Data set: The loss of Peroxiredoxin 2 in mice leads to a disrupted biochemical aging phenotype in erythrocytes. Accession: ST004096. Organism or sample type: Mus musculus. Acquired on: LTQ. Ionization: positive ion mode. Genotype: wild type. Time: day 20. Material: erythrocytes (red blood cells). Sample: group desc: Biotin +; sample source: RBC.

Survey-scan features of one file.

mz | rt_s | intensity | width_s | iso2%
758.0 | 290 | 1.1e5 | 1 | -
550.0 | 290 | 1.0e5 | 1 | -
645.0 | 291 | 3.3e5 | 1 | -
645.7 | 291 | 3.0e5 | 2 | -
637.6 | 291 | 2.9e5 | 2 | -
646.7 | 291 | 2.8e5 | 3 | 23
770.3 | 291 | 2.7e5 | 2 | -
639.2 | 291 | 2.4e5 | 2 | -
779.2 | 291 | 2.4e5 | 1 | -
771.3 | 291 | 2.1e5 | 2 | -
562.2 | 291 | 2.0e5 | 2 | -
772.3 | 291 | 1.9e5 | 1 | -
763.4 | 291 | 1.9e5 | 2 | 25
634.8 | 291 | 1.8e5 | 2 | -
649.6 | 291 | 1.7e5 | 2 | -
557.1 | 291 | 1.3e5 | 1 | -
556.2 | 291 | 1.1e5 | 2 | -
636.5 | 291 | 1.1e5 | 2 | -
559.6 | 291 | 9.4e4 | 2 | -
646.0 | 291 | 2.8e5 | 3 | -
652.4 | 291 | 2.8e5 | 2 | -
668.0 | 291 | 2.7e5 | 3 | -
653.2 | 291 | 2.6e5 | 2 | -
667.1 | 291 | 2.5e5 | 2 | -
660.1 | 291 | 2.3e5 | 3 | -
780.1 | 291 | 2.2e5 | 2 | -
796.7 | 291 | 1.6e5 | 2 | -
655.3 | 291 | 1.3e5 | 2 | -
789.0 | 291 | 1.2e5 | 2 | -
661.6 | 291 | 1.2e5 | 2 | -
568.0 | 291 | 1.2e5 | 2 | -
641.1 | 291 | 1.1e5 | 3 | -
634.6 | 291 | 1.1e5 | 4 | -
784.5 | 291 | 1.1e5 | 2 | -
658.3 | 291 | 1.0e5 | 2 | -
581.4 | 291 | 9.2e4 | 2 | -
775.6 | 291 | 9.0e4 | 1 | -
674.4 | 291 | 2.6e5 | 2 | -
659.6 | 291 | 2.3e5 | 2 | -
574.4 | 291 | 2.0e5 | 2 | -
675.2 | 291 | 1.9e5 | 2 | -
676.2 | 291 | 1.6e5 | 2 | -
575.3 | 291 | 1.5e5 | 2 | -
805.5 | 291 | 1.4e5 | 2 | -
586.8 | 291 | 1.3e5 | 2 | -
678.8 | 291 | 1.3e5 | 2 | -
657.3 | 291 | 1.2e5 | 2 | -
806.6 | 291 | 1.1e5 | 2 | -
670.1 | 291 | 1.1e5 | 2 | -
587.6 | 291 | 9.8e4 | 2 | -
810.9 | 291 | 9.7e4 | 6 | -
565.7 | 291 | 9.4e4 | 3 | -
681.7 | 292 | 2.2e5 | 2 | -
593.4 | 292 | 2.1e5 | 2 | -
588.0 | 292 | 1.8e5 | 2 | -
594.0 | 292 | 1.8e5 | 2 | -
600.2 | 292 | 1.8e5 | 2 | -
690.0 | 292 | 1.7e5 | 2 | -
594.7 | 292 | 1.7e5 | 2 | -
698.0 | 292 | 1.4e5 | 2 | -
612.2 | 292 | 1.3e5 | 2 | -
703.8 | 292 | 1.3e5 | 2 | -
697.1 | 292 | 1.1e5 | 2 | -
607.3 | 292 | 1.1e5 | 2 | -
704.9 | 292 | 1.0e5 | 4 | -
696.4 | 292 | 9.7e4 | 2 | -
701.0 | 292 | 9.3e4 | 2 | -
599.3 | 292 | 9.3e4 | 2 | -
606.5 | 292 | 1.4e5 | 2 | -
619.0 | 292 | 1.3e5 | 3 | -
718.4 | 292 | 9.3e4 | 2 | -
625.2 | 293 | 9.9e4 | 2 | -
290.3 | 293 | 9.4e4 | 2 | -
394.5 | 293 | 1.9e5 | 7 | -
186.3 | 294 | 3.6e5 | 2 | -
225.2 | 295 | 1.5e5 | 2 | -
344.2 | 296 | 1.3e5 | 2 | -
347.0 | 298 | 1.5e5 | 1 | -
346.1 | 298 | 9.6e4 | 2 | -
811.0 | 298 | 2.1e5 | 1 | -
826.1 | 298 | 1.2e5 | 3 | -
248.1 | 302 | 2.0e5 | 2 | -
247.5 | 302 | 1.2e5 | 2 | -
231.1 | 302 | 1.2e5 | 2 | -
292.0 | 303 | 6.7e5 | 2 | -
297.2 | 303 | 3.1e5 | 2 | -
332.4 | 303 | 1.2e5 | 2 | -
690.3 | 303 | 9.4e4 | 2 | 20
232.0 | 304 | 4.4e5 | 2 | -
263.8 | 304 | 3.3e5 | 2 | -
269.2 | 304 | 2.3e5 | 2 | -
215.1 | 304 | 1.8e5 | 2 | -
300.2 | 304 | 2.3e5 | 2 | -
302.3 | 305 | 3.6e5 | 1 | -
254.1 | 305 | 1.3e5 | 2 | -
285.9 | 305 | 1.3e5 | 1 | -
291.2 | 305 | 1.3e5 | 2 | -
454.0 | 305 | 1.0e5 | 8 | -
234.1 | 305 | 1.0e5 | 5 | -
432.0 | 306 | 2.9e6 | 2 | 5
437.3 | 306 | 6.6e5 | 2 | 7
431.4 | 306 | 4.7e5 | 2 | -
474.0 | 306 | 2.6e5 | 2 | 9
850.8 | 306 | 1.6e5 | 2 | 16
446.3 | 306 | 9.6e4 | 2 | -
400.4 | 307 | 7.4e5 | 1 | 8
239.2 | 307 | 1.1e5 | 2 | -
217.1 | 307 | 1.1e5 | 5 | -
417.3 | 307 | 4.7e5 | 2 | -
426.3 | 307 | 3.7e5 | 2 | -
811.0 | 307 | 2.6e5 | 2 | -
418.4 | 307 | 2.5e5 | 3 | -
416.1 | 307 | 1.9e5 | 3 | -
824.4 | 307 | 9.2e4 | 3 | -
825.5 | 307 | 9.0e4 | 2 | -
441.4 | 308 | 1.5e5 | 4 | -
262.0 | 308 | 3.5e6 | 2 | 3
245.0 | 308 | 1.4e6 | 1 | -
267.2 | 308 | 9.3e5 | 2 | -
684.5 | 308 | 9.5e4 | 2 | -
419.1 | 309 | 3.1e5 | 9 | -
261.3 | 309 | 1.4e5 | 2 | -
367.3 | 309 | 9.3e4 | 2 | -
216.1 | 309 | 9.2e4 | 3 | -
411.4 | 309 | 1.3e5 | 5 | -
277.9 | 310 | 5.2e6 | 2 | 2
283.2 | 310 | 1.7e6 | 2 | 3
428.3 | 310 | 1.9e5 | 2 | -
700.8 | 310 | 1.2e5 | 2 | -
695.1 | 310 | 9.7e4 | 2 | -
536.3 | 310 | 9.3e4 | 2 | -
246.0 | 310 | 5.6e6 | 2 | 2
229.1 | 310 | 2.3e6 | 2 | -
277.3 | 310 | 1.2e6 | 3 | -
251.2 | 310 | 5.4e5 | 2 | -
762.3 | 310 | 5.2e5 | 2 | -
542.1 | 310 | 1.8e5 | 2 | -
794.2 | 310 | 1.6e5 | 3 | 16
260.1 | 310 | 1.3e5 | 3 | -
765.3 | 310 | 9.0e4 | 7 | -
732.3 | 311 | 2.8e5 | 2 | 17
354.2 | 311 | 1.3e7 | 2 | 3
359.3 | 311 | 6.7e6 | 2 | 4
336.8 | 311 | 1.1e6 | 1 | 6
384.2 | 311 | 3.2e5 | 2 | -
389.4 | 311 | 2.2e5 | 2 | -
324.4 | 312 | 2.4e7 | 2 | 3
323.6 | 312 | 3.0e6 | 2 | -
647.1 | 312 | 2.7e6 | 2 | 7
346.3 | 312 | 2.4e6 | 2 | 5
746.3 | 312 | 1.6e6 | 2 | 17
669.3 | 312 | 1.5e6 | 2 | 7
646.1 | 312 | 5.0e5 | 2 | -
668.4 | 312 | 3.8e5 | 1 | -
322.5 | 312 | 3.3e5 | 2 | -
377.6 | 312 | 3.1e5 | 2 | 11
646.5 | 312 | 2.6e5 | 3 | -
764.3 | 312 | 2.4e5 | 2 | -
777.4 | 312 | 9.3e4 | 2 | -
778.1 | 312 | 3.4e5 | 2 | 24
345.4 | 312 | 2.4e5 | 2 | -
376.7 | 312 | 2.1e5 | 2 | -
383.2 | 312 | 1.7e5 | 3 | -
341.1 | 312 | 1.3e5 | 2 | -
321.4 | 312 | 1.1e5 | 3 | -
340.2 | 312 | 1.0e5 | 2 | -
790.4 | 313 | 1.1e5 | 2 | -
382.3 | 313 | 1.0e5 | 2 | -
740.2 | 313 | 9.0e4 | 2 | -
375.3 | 313 | 5.0e5 | 2 | -
417.3 | 313 | 3.9e5 | 2 | -
810.8 | 313 | 3.2e5 | 2 | -
812.1 | 313 | 2.0e5 | 3 | -
826.2 | 313 | 1.6e5 | 3 | -
426.1 | 313 | 1.8e5 | 2 | -
411.1 | 313 | 1.7e5 | 4 | -
760.4 | 313 | 1.6e5 | 2 | -
806.6 | 313 | 1.4e5 | 2 | -
824.0 | 313 | 1.4e5 | 3 | -
805.5 | 313 | 1.3e5 | 3 | -
431.3 | 313 | 1.3e5 | 2 | -
130.2 | 313 | 1.3e5 | 26 | -
433.3 | 313 | 1.2e5 | 2 | -
827.9 | 313 | 1.1e5 | 2 | -
660.3 | 314 | 1.5e5 | 2 | -
278.1 | 314 | 1.1e5 | 2 | -
367.3 | 314 | 1.5e5 | 2 | -
260.1 | 315 | 3.4e5 | 2 | 8
243.1 | 315 | 2.1e5 | 2 | -
297.3 | 315 | 1.7e5 | 2 | -
774.4 | 315 | 1.7e5 | 1 | -
423.1 | 316 | 5.9e5 | 4 | -
445.4 | 316 | 1.7e5 | 7 | -
438.4 | 316 | 1.0e5 | 3 | -
866.9 | 316 | 1.0e5 | 3 | 24
329.8 | 317 | 7.2e5 | 2 | -
313.0 | 317 | 2.0e5 | 2 | -
335.3 | 317 | 1.9e5 | 2 | -
439.4 | 317 | 1.7e5 | 4 | -
322.4 | 317 | 1.7e5 | 2 | -
